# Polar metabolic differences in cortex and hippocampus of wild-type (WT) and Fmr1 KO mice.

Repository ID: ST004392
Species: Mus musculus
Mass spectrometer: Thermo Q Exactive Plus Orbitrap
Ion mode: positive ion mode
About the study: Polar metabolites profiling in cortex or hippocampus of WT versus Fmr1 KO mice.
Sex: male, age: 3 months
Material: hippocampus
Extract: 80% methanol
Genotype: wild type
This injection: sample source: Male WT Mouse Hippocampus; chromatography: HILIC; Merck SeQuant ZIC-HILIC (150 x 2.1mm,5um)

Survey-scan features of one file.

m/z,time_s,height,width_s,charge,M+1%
335.074,591,3.8e5,17,-,-
735.849,591,2.9e5,10,-,-
171.005,591,2.3e5,21,-,-
325.063,591,2.1e5,29,-,-
735.896,592,4.3e5,27,-,-
284.196,592,9.4e4,10,-,-
621.068,594,5.7e5,49,-,-
243.026,594,3.0e5,30,-,-
772.689,594,2.8e5,9,-,-
702.858,594,1.9e5,16,-,-
437.133,595,3.6e5,19,-,-
813.568,595,1.9e5,21,-,-
212.091,595,1.5e5,56,-,-
746.303,595,1.3e5,14,-,-
346.041,595,1.2e5,13,-,-
772.493,595,1.2e5,14,-,-
772.741,597,3.8e5,28,-,-
309.075,597,2.2e5,16,-,-
219.005,597,2.1e5,21,-,-
621.820,598,4.9e5,24,-,-
772.792,598,4.6e5,20,-,-
710.650,598,4.5e5,21,-,-
529.971,598,3.2e5,19,-,-
621.945,598,2.9e5,36,-,-
814.147,598,2.7e5,14,-,-
163.112,598,2.0e5,154,-,-
78.897,598,1.3e5,33,-,-
736.086,599,5.5e5,7,-,-
214.091,599,4.9e5,129,-,-
482.198,599,1.3e5,9,-,-
78.881,599,1.3e5,43,-,-
710.507,601,6.8e5,53,-,-
736.182,601,5.2e5,10,-,-
828.590,601,4.9e5,23,-,-
562.155,601,4.6e5,18,-,-
813.412,601,4.0e5,11,-,-
702.675,601,3.3e5,20,-,-
813.255,601,2.9e5,16,-,-
828.756,601,2.9e5,31,-,-
191.066,601,2.8e5,23,-,-
